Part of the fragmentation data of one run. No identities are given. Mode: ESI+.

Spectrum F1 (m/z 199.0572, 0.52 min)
{"mz": [83.052,90.945,107.970,110.071,119.947,123.041,128.953,135.943,139.034,141.053,146.956,148.035,153.027,153.956,154.086,158.002,158.961,159.949,165.008,165.055,167.032,169.093,172.098,172.990,174.975,176.015,176.971,177.043,178.023,178.995,185.042,186.015,186.049,188.066,192.976,199.060], "rel_int": [0.04,0.04,0.04,0.07,0.03,0.38,0.10,0.03,0.06,0.27,0.06,0.04,0.04,0.08,0.05,0.04,0.18,0.03,0.03,0.06,1.00,0.04,0.03,0.03,0.03,0.04,0.34,0.04,0.03,0.03,0.82,0.05,0.10,0.03,0.03,0.10]}

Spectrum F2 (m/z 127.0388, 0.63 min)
{"mz": [84.891,84.961,85.962,102.969,120.982,127.037], "rel_int": [0.08,0.67,0.05,0.13,0.08,1.00]}

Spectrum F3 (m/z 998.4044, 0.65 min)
{"mz": [138.058,139.056,144.068,186.075,201.138,204.085,206.033,206.095,290.104,350.147,363.082,372.836,385.959,433.872,450.550,471.851,474.170,476.101,512.869,528.195,535.337,547.451,577.819,586.381,618.709,622.041,658.229,664.642,716.542,782.694,794.115,820.340,836.198,884.586,934.310,944.805], "rel_int": [0.16,0.07,0.11,0.13,0.09,1.00,0.06,0.08,0.07,0.08,0.09,0.11,0.07,0.08,0.09,0.07,0.09,0.11,0.08,0.08,0.10,0.07,0.07,0.07,0.08,0.11,0.08,0.13,0.07,0.08,0.12,0.10,0.08,0.12,0.07,0.08]}

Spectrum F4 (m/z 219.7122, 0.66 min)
{"mz": [125.101,140.139,141.040,143.072,146.027,149.064,158.097,162.975,176.107,193.996,194.942,202.143,211.026,214.953,215.021,217.069], "rel_int": [0.10,0.09,0.06,0.12,0.06,0.07,0.68,0.06,1.00,0.11,0.08,0.08,0.06,0.05,0.16,0.05]}

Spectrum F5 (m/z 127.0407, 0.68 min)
{"mz": [84.045,84.960,102.970,109.028,110.027,127.040], "rel_int": [0.06,0.53,0.05,0.04,0.08,1.00]}

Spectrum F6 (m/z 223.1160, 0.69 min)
{"mz": [117.066,119.074,120.082,130.063,144.076,158.096,176.107,177.113,198.134,200.141,200.973,223.114], "rel_int": [0.03,0.17,0.03,0.03,0.02,0.23,1.00,0.12,0.02,0.03,0.02,0.09]}

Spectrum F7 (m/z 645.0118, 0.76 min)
{"mz": [144.071,166.991,204.088,206.096,239.986,242.033,247.934,263.966,284.960,312.034,337.102,345.074,360.035,361.988,365.068,394.076,469.056,476.519,482.703,486.216,508.169,516.326,523.163,552.394,558.021,569.638,643.373,645.018], "rel_int": [0.32,0.25,0.38,0.14,0.16,0.17,0.15,0.26,0.17,0.17,0.13,0.19,0.13,0.23,0.19,0.20,0.20,0.16,0.16,0.16,0.16,0.17,0.20,0.17,0.16,0.18,0.13,1.00]}

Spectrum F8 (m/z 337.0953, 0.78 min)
{"mz": [86.101,112.073,123.029,135.068,140.072,147.082,150.061,155.010,170.082,174.091,178.030,182.012,192.102,193.109,211.821,214.267,216.074,228.085,232.061,239.966,240.968,263.248,265.033,277.119,300.925,301.052,308.924,318.110,335.153], "rel_int": [0.08,0.06,0.11,0.23,0.10,0.13,0.10,0.09,0.08,0.08,0.11,0.08,1.00,0.14,0.11,0.09,0.09,0.10,0.15,0.14,0.09,0.10,0.08,0.07,0.08,0.08,0.18,0.09,0.55]}

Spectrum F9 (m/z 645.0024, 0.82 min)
{"mz": [116.073,141.101,204.093,239.261,257.909,262.893,288.979,321.930,323.224,331.824,346.952,356.919,368.832,377.996,380.999,386.401,386.954,395.165,404.787,437.249,458.440,498.127,510.508,513.938,519.444,521.195,524.445,536.358,538.015,553.194,557.605,602.010,616.854,629.202,635.727,645.002], "rel_int": [0.19,0.24,0.20,0.23,0.25,0.17,0.15,0.24,0.22,0.23,0.19,0.25,0.14,0.27,0.16,0.20,0.18,0.19,0.15,0.20,0.15,0.15,0.15,0.15,0.20,0.19,0.17,0.16,0.22,0.15,0.28,0.20,0.23,0.15,0.15,1.00]}

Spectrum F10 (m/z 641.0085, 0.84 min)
{"mz": [85.031,126.977,259.116,260.923,265.217,269.922,294.839,362.050,362.896,375.088,395.330,397.883,398.477,412.053,427.126,433.205,453.933,457.973,461.192,480.425,486.067,513.021,520.466,521.174,540.004,540.567,545.947,568.944,580.708,593.460,603.010,622.028,622.993,623.051,633.510,641.006], "rel_int": [0.43,0.59,0.64,0.75,0.80,0.52,0.48,0.55,0.48,0.64,0.66,0.50,0.84,0.68,0.50,0.82,0.50,0.57,0.45,0.59,0.52,0.82,0.50,0.55,0.43,0.45,0.52,0.59,0.52,0.61,0.50,0.43,0.48,1.00,0.43,0.75]}

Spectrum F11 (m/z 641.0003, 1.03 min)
{"mz": [245.933,254.096,269.069,281.964,288.942,305.132,341.082,345.086,372.958,382.198,396.795,412.487,422.976,437.980,440.700,444.844,459.050,462.773,467.166,467.909,475.976,490.019,517.969,518.007,519.609,536.853,542.005,548.730,550.034,557.238,583.023,597.968,602.042,609.287,637.976], "rel_int": [0.35,0.48,0.52,0.50,0.33,0.54,0.38,0.40,0.38,0.42,0.37,0.38,0.52,0.42,0.38,0.42,0.56,0.38,0.48,0.37,0.42,0.37,0.33,0.52,0.37,0.31,0.35,0.33,0.35,0.62,0.46,0.48,1.00,0.50,0.35]}

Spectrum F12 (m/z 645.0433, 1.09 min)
{"mz": [145.094,207.965,241.987,302.856,311.018,344.094,361.145,415.466,417.916,425.080,428.111,435.909,439.478,444.194,445.042,446.055,447.064,458.982,467.051,472.117,507.122,557.113,559.969,561.190,565.992,598.838,623.702,628.338,631.333,641.532,641.997], "rel_int": [0.51,0.58,0.79,0.63,0.60,0.74,0.37,0.58,0.65,0.47,0.98,0.37,0.77,0.51,1.00,0.70,0.65,0.47,0.44,0.53,0.40,0.63,0.77,0.42,0.60,0.47,0.63,0.56,0.40,0.91,0.74]}

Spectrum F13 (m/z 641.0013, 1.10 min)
{"mz": [168.068,189.928,203.970,206.949,259.111,303.183,328.073,331.210,360.334,370.769,370.925,383.934,393.966,416.494,425.021,442.486,450.338,457.045,468.962,497.472,500.152,502.484,509.129,511.946,552.885,556.733,560.087,584.175,602.020,618.999,619.121,622.030,639.230,641.004], "rel_int": [0.67,0.35,0.33,0.59,0.41,0.31,0.33,0.37,0.51,0.53,0.31,0.45,0.57,0.45,0.53,0.57,0.65,0.55,0.35,0.41,0.37,0.45,0.39,0.33,0.43,0.65,0.33,0.45,0.55,0.53,0.33,0.49,0.49,1.00]}

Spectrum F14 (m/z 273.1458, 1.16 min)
{"mz": [100.075,111.066,111.118,112.067,112.990,128.071,129.073,138.093,144.959,149.978,156.061,156.103,157.105,166.062,166.084,184.097,186.891,199.979,202.063,228.120,232.937,243.056,246.939,250.936,254.103,255.131,256.130,260.119,273.142], "rel_int": [0.06,0.10,0.06,0.13,0.06,0.04,0.08,0.22,0.05,0.04,0.05,1.00,0.07,0.04,0.09,0.10,0.08,0.05,0.05,0.04,0.06,0.04,0.05,0.18,0.05,0.34,0.05,0.05,0.25]}

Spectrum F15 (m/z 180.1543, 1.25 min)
{"mz": [109.076,164.957,180.156], "rel_int": [0.49,0.19,1.00]}

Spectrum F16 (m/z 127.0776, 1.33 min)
{"mz": [81.072,82.979,84.051,84.960,85.963,99.041,108.044,109.025,109.049,110.059], "rel_int": [0.45,0.26,0.36,1.00,0.42,0.43,0.32,0.30,0.29,0.71]}

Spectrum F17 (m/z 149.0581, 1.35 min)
{"mz": [88.953,104.008,105.035,122.021,132.002,133.047,137.038,146.033,149.059], "rel_int": [0.06,0.07,0.07,0.13,0.05,0.09,0.07,0.09,1.00]}

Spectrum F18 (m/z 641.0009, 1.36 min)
{"mz": [168.063,244.921,266.991,274.937,278.045,317.961,318.834,325.800,337.109,340.945,342.859,357.435,371.906,394.447,416.820,416.967,419.888,423.200,434.726,459.544,460.548,471.024,488.921,501.149,501.408,510.656,513.124,521.520,540.902,556.926,563.481,582.867,602.040,620.198,638.630,641.004], "rel_int": [0.38,0.60,0.66,0.50,0.56,0.50,0.48,0.58,0.46,0.46,0.46,0.42,0.54,0.70,0.38,0.46,0.48,0.46,0.52,0.46,0.56,0.44,0.50,0.44,0.46,0.68,0.38,0.44,0.40,0.42,0.56,1.00,0.44,0.70,0.54,0.98]}

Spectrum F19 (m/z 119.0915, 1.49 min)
{"mz": [74.957,96.995,107.014], "rel_int": [0.37,1.00,0.52]}

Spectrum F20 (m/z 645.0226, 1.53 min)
{"mz": [164.958,193.124,219.999,220.986,231.806,232.991,241.948,296.060,312.899,314.871,329.916,331.171,369.097,408.034,408.888,415.943,425.852,463.220,477.981,489.915,510.576,531.236,539.767,542.016,552.566,562.577,569.576,571.565,578.159,578.940,586.639,609.254,609.325,640.994,643.283,643.370], "rel_int": [0.68,0.46,0.70,0.68,1.00,0.57,0.65,0.65,0.62,0.59,0.54,0.59,0.54,0.70,0.65,0.59,0.81,0.54,0.57,0.57,0.51,0.76,0.51,0.70,0.49,0.62,0.76,0.73,0.54,0.97,0.62,0.54,0.46,0.87,0.46,0.46]}

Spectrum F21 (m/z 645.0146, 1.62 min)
{"mz": [138.057,149.060,190.106,195.072,211.992,263.038,267.077,283.022,310.929,326.881,338.211,349.105,378.833,391.113,400.894,410.084,421.938,467.745,468.078,492.587,494.077,512.063,570.969,573.042,602.036,607.508,621.981,641.528], "rel_int": [0.88,0.43,0.62,0.45,0.45,0.67,0.50,0.98,0.55,0.43,0.50,0.50,0.64,0.69,0.69,0.71,0.52,0.83,0.60,0.55,0.43,0.38,0.38,0.50,1.00,0.38,0.45,0.43]}

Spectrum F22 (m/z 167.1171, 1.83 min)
{"mz": [84.960,102.968,105.036,105.961,123.091,125.986,143.993,149.085,149.111,151.114,157.043,162.006,167.116], "rel_int": [1.00,0.14,0.06,0.05,0.19,0.17,0.21,0.06,0.10,0.06,0.07,0.23,0.47]}

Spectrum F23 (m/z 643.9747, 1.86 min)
{"mz": [110.071,122.031,138.057,140.001,149.053,168.067,207.004,224.936,226.070,235.124,272.935,285.038,288.876,314.906,328.896,359.242,392.098,394.806,394.942,399.937,413.796,440.506,445.835,458.980,482.708,491.288,504.455,515.014,516.835,555.225,568.854,597.126,602.011,631.238,640.993,641.499], "rel_int": [0.30,0.22,0.19,0.22,0.21,1.00,0.33,0.28,0.27,0.35,0.21,0.21,0.36,0.18,0.23,0.21,0.23,0.18,0.24,0.30,0.31,0.31,0.20,0.28,0.18,0.22,0.50,0.21,0.24,0.21,0.24,0.35,0.28,0.27,0.40,0.22]}

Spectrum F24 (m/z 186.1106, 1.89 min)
{"mz": [110.058,112.069,113.081,116.001,143.037,145.911,161.000,162.088,163.008,163.952,168.104,181.950,186.113], "rel_int": [0.11,0.06,0.07,0.05,0.07,0.06,0.04,0.06,0.06,0.10,0.08,0.06,1.00]}

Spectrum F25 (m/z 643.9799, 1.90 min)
{"mz": [180.980,183.845,204.084,243.936,246.984,262.125,273.079,285.058,286.928,326.720,332.209,340.089,355.949,359.036,359.180,368.907,372.980,393.861,393.988,407.943,417.378,432.975,452.836,453.974,476.906,488.536,494.726,517.996,526.999,532.862,578.816,598.779,602.007,631.498,641.005,641.499], "rel_int": [0.27,0.19,0.19,0.20,0.19,0.28,0.26,0.21,0.21,0.24,0.28,0.19,0.19,0.32,0.21,0.24,0.22,0.19,0.24,0.27,0.28,0.18,0.19,0.23,0.22,0.18,0.27,0.19,0.22,0.25,0.22,0.19,0.32,0.22,1.00,0.18]}

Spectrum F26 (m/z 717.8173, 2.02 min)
{"mz": [100.116,126.058,127.039,138.054,144.068,168.066,186.077,204.088,205.085,227.096,261.117,298.172,315.194,319.843,331.230,351.404,353.149,366.141,367.061,367.144,368.147,389.021,417.217,419.117,461.227,537.097,539.998,557.269,558.906,571.295,622.022,659.504,663.102,704.374,705.368,717.808], "rel_int": [0.08,0.10,0.06,0.61,0.07,0.60,0.12,0.64,0.08,0.06,0.07,0.05,0.07,0.06,0.05,0.07,0.06,1.00,0.08,0.10,0.05,0.05,0.06,0.06,0.09,0.06,0.06,0.07,0.06,0.07,0.08,0.06,0.06,0.14,0.07,0.07]}

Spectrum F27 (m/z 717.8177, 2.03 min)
{"mz": [96.045,126.055,138.055,139.058,155.121,168.038,168.066,169.066,169.134,186.076,197.129,204.086,205.084,209.092,227.108,230.104,233.125,234.136,245.989,261.125,276.999,283.102,287.174,366.140,367.143,371.091,408.229,478.260,494.166,555.770,572.286,582.664,590.298,622.030,704.363,705.364], "rel_int": [0.07,0.18,0.47,0.04,0.05,0.05,0.44,0.06,0.05,0.21,0.08,0.74,0.09,0.05,0.05,0.05,0.08,0.06,0.05,0.06,0.04,0.05,0.04,1.00,0.16,0.05,0.06,0.04,0.06,0.07,0.05,0.04,0.06,0.07,0.17,0.12]}

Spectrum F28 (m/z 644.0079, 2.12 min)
{"mz": [117.046,128.103,144.070,179.036,184.049,194.905,214.006,261.056,268.915,270.048,312.998,316.846,323.097,334.947,357.129,383.008,391.910,419.675,425.094,440.070,489.849,510.843,513.162,516.012,520.085,533.550,540.019,545.117,547.899,571.605,582.024,600.077,601.878,602.029,641.011,644.011], "rel_int": [0.06,0.04,0.06,0.12,0.04,0.05,0.04,0.04,0.05,0.04,0.04,0.07,0.05,0.05,0.09,0.04,0.05,0.04,0.06,0.05,0.04,0.04,0.04,0.05,0.04,0.07,0.05,0.04,0.05,0.04,0.06,0.06,0.06,0.30,0.07,1.00]}

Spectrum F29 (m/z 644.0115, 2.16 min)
{"mz": [126.055,177.059,189.973,200.008,204.091,209.037,321.064,344.048,349.964,391.041,412.963,422.877,437.472,447.183,452.076,475.080,503.044,509.039,511.029,518.007,520.729,522.003,537.126,541.986,559.222,560.820,564.107,582.255,583.170,602.026,603.023,622.033,628.204,637.966,641.002,644.013], "rel_int": [0.05,0.04,0.05,0.05,0.05,0.06,0.04,0.05,0.05,0.04,0.05,0.04,0.07,0.05,0.06,0.04,0.07,0.05,0.05,0.07,0.06,0.04,0.05,0.07,0.06,0.03,0.05,0.04,0.03,0.04,0.07,0.10,0.04,0.05,0.17,1.00]}

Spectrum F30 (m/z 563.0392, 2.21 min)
{"mz": [156.012,207.071,245.017,247.182,271.028,272.001,273.006,278.183,284.102,290.014,292.964,293.014,293.127,294.016,295.011,295.139,297.220,305.726,311.024,336.035,336.977,343.059,344.996,346.000,355.047,358.012,363.006,364.021,378.906,407.039,410.939,412.943,427.030,456.553,501.080,508.421], "rel_int": [0.03,0.03,0.03,0.03,0.13,0.05,0.05,0.03,0.03,0.06,0.08,1.00,0.03,0.13,0.06,0.03,0.03,0.04,0.05,0.04,0.03,0.04,0.05,0.06,0.03,0.04,0.04,0.03,0.03,0.03,0.03,0.03,0.04,0.04,0.03,0.03]}

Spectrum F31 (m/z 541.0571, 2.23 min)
{"mz": [108.043,130.107,144.061,156.011,157.014,158.005,205.057,212.069,222.018,240.113,258.093,268.129,269.125,271.031,271.116,271.251,272.036,273.024,293.015,310.980,328.989,359.972,360.962,362.114,363.025,375.247,383.250,413.077,462.331,464.979,477.663,493.039,493.098,500.969,520.302,539.111], "rel_int": [0.04,0.03,0.04,0.78,0.06,0.08,0.04,0.03,0.04,0.07,0.03,0.05,0.03,1.00,0.03,0.04,0.12,0.10,0.03,0.04,0.03,0.03,0.03,0.04,0.03,0.03,0.04,0.04,0.05,0.03,0.04,0.04,0.04,0.03,0.04,0.03]}

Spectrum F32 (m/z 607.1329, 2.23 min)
{"mz": [108.046,156.013,175.112,222.128,226.053,232.035,237.966,314.020,326.985,330.876,336.061,337.103,337.203,338.103,339.107,339.209,341.241,350.957,355.127,362.368,373.226,386.677,387.951,393.032,398.189,417.097,419.330,445.201,445.967,494.004,516.413,536.983,541.962,546.190,548.456,568.211], "rel_int": [0.05,0.04,0.05,0.06,0.05,0.06,0.05,0.05,0.04,0.07,0.05,1.00,0.07,0.20,0.04,0.05,0.04,0.05,0.07,0.04,0.05,0.07,0.04,0.04,0.06,0.05,0.05,0.04,0.05,0.05,0.06,0.06,0.05,0.07,0.05,0.05]}

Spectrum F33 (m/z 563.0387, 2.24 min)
{"mz": [75.043,129.102,164.974,168.088,213.913,215.023,241.075,243.940,272.026,293.014,293.077,293.208,294.015,295.011,311.025,326.990,334.041,362.054,370.835,371.073,405.056,409.014,422.931,423.996,430.034,439.182,456.807,461.074,463.248,471.991,472.107,515.925,516.888,528.068,551.007,560.258], "rel_int": [0.03,0.05,0.03,0.03,0.03,0.03,0.03,0.03,0.03,1.00,0.03,0.03,0.20,0.11,0.17,0.04,0.03,0.03,0.05,0.03,0.03,0.03,0.04,0.04,0.04,0.03,0.03,0.03,0.03,0.04,0.03,0.05,0.03,0.03,0.05,0.03]}

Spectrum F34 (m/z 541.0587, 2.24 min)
{"mz": [116.028,156.011,158.015,213.125,225.052,231.127,244.095,244.141,246.920,254.878,256.963,260.979,267.119,270.120,270.985,271.031,272.025,273.023,274.030,308.008,321.230,338.102,345.005,348.960,377.015,386.679,419.474,424.459,426.038,444.987,445.488,452.229,467.039,487.557,497.217,538.276], "rel_int": [0.07,0.66,0.07,0.08,0.05,0.09,0.05,0.08,0.07,0.05,0.05,0.08,0.06,0.05,0.06,1.00,0.16,0.09,0.05,0.07,0.05,0.05,0.11,0.05,0.13,0.09,0.10,0.06,0.09,0.05,0.08,0.08,0.08,0.09,0.06,0.07]}

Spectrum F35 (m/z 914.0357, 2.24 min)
{"mz": [197.001,204.085,285.943,292.979,293.014,293.320,294.016,295.009,311.023,326.964,366.135,376.333,381.211,446.956,451.993,488.940,524.986,527.448,563.255,628.897,631.262,644.010,646.881,654.247,668.111,676.204,683.143,691.472,736.927,762.124,767.358,780.691,787.606,794.635,821.473,831.304], "rel_int": [0.07,0.16,0.07,0.10,1.00,0.07,0.24,0.14,0.10,0.07,0.10,0.12,0.08,0.07,0.07,0.08,0.12,0.07,0.08,0.09,0.07,0.10,0.11,0.07,0.07,0.07,0.08,0.07,0.07,0.10,0.08,0.09,0.07,0.07,0.13,0.07]}

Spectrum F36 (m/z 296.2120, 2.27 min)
{"mz": [87.046,97.028,114.965,137.071,153.125,158.117,166.044,175.041,186.923,194.985,201.004,203.038,209.122,215.050,221.069,222.049,225.146,238.129,239.139,240.208,250.167,256.097,267.058,269.040,270.906,272.926,276.868,280.976,291.114,292.959,296.215], "rel_int": [0.12,0.09,0.07,0.11,0.09,0.31,0.08,0.08,0.08,0.08,0.12,0.10,0.07,0.08,0.06,0.08,0.08,0.09,0.06,0.07,0.06,0.07,0.07,0.09,0.06,0.07,0.09,0.05,0.07,0.12,1.00]}

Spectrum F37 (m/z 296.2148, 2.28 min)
{"mz": [85.031,90.048,124.036,138.986,149.014,158.120,159.124,166.053,173.093,175.150,176.129,179.151,181.157,186.151,189.005,195.032,199.143,204.160,211.168,212.208,217.052,222.938,225.173,244.184,247.089,250.908,251.038,279.145,279.170,280.234,296.215], "rel_int": [0.06,0.04,0.06,0.05,0.05,0.10,0.03,0.03,0.03,0.04,0.05,0.04,0.04,0.07,0.04,0.04,0.04,0.05,0.05,0.06,0.04,0.06,0.09,0.04,0.04,0.03,0.04,0.05,0.04,0.05,1.00]}

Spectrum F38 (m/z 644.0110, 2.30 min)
{"mz": [136.053,140.020,186.066,190.035,252.091,254.940,274.927,298.996,303.904,338.930,345.209,366.144,394.975,398.816,405.349,411.792,420.937,436.011,448.224,448.815,449.481,455.976,462.245,464.919,469.796,499.872,529.354,531.751,563.210,563.265,600.564,602.025,612.858,641.012,641.257,644.010], "rel_int": [0.05,0.04,0.04,0.05,0.05,0.04,0.07,0.04,0.04,0.05,0.04,0.06,0.05,0.05,0.05,0.07,0.07,0.07,0.05,0.05,0.04,0.05,0.05,0.04,0.06,0.04,0.04,0.05,0.04,0.04,0.06,0.05,0.05,0.23,0.06,1.00]}

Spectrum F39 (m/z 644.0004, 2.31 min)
{"mz": [128.070,144.066,165.102,167.211,184.027,195.083,204.948,210.024,238.070,257.918,269.928,284.129,307.081,309.118,313.356,326.954,392.029,404.993,420.379,453.045,456.033,475.658,478.801,485.910,488.762,518.619,527.472,536.582,541.985,542.986,562.004,609.346,641.016,641.510,641.998,644.009], "rel_int": [0.07,0.05,0.05,0.06,0.06,0.05,0.05,0.10,0.04,0.08,0.04,0.05,0.08,0.08,0.05,0.04,0.06,0.08,0.05,0.06,0.07,0.06,0.06,0.05,0.05,0.08,0.09,0.07,0.05,0.06,0.05,0.05,0.11,0.06,0.05,1.00]}

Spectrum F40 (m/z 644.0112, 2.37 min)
{"mz": [75.046,208.985,216.097,229.996,252.927,295.083,329.003,337.847,351.947,352.184,352.817,368.207,389.045,401.956,403.024,425.848,434.944,439.472,463.354,475.976,480.442,484.300,497.190,510.658,540.362,558.549,571.432,573.949,580.030,597.770,602.014,613.746,622.033,623.217,641.004,644.015], "rel_int": [0.06,0.07,0.06,0.09,0.06,0.08,0.06,0.06,0.05,0.06,0.05,0.05,0.06,0.06,0.06,0.07,0.07,0.06,0.07,0.06,0.06,0.06,0.06,0.09,0.07,0.06,0.08,0.07,0.07,0.06,0.11,0.06,0.07,0.05,0.20,1.00]}

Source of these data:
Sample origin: Homo sapiens
Instrument: impact
Preparation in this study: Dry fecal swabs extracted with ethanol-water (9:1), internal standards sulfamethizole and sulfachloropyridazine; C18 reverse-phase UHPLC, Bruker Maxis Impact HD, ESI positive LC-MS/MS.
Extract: ethanol-water (9:1)
Clinical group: healthy
Method: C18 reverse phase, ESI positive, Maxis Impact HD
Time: day 2
Material: feces
Study: Malawi Legume Study
Tags: Stool, metabolomics
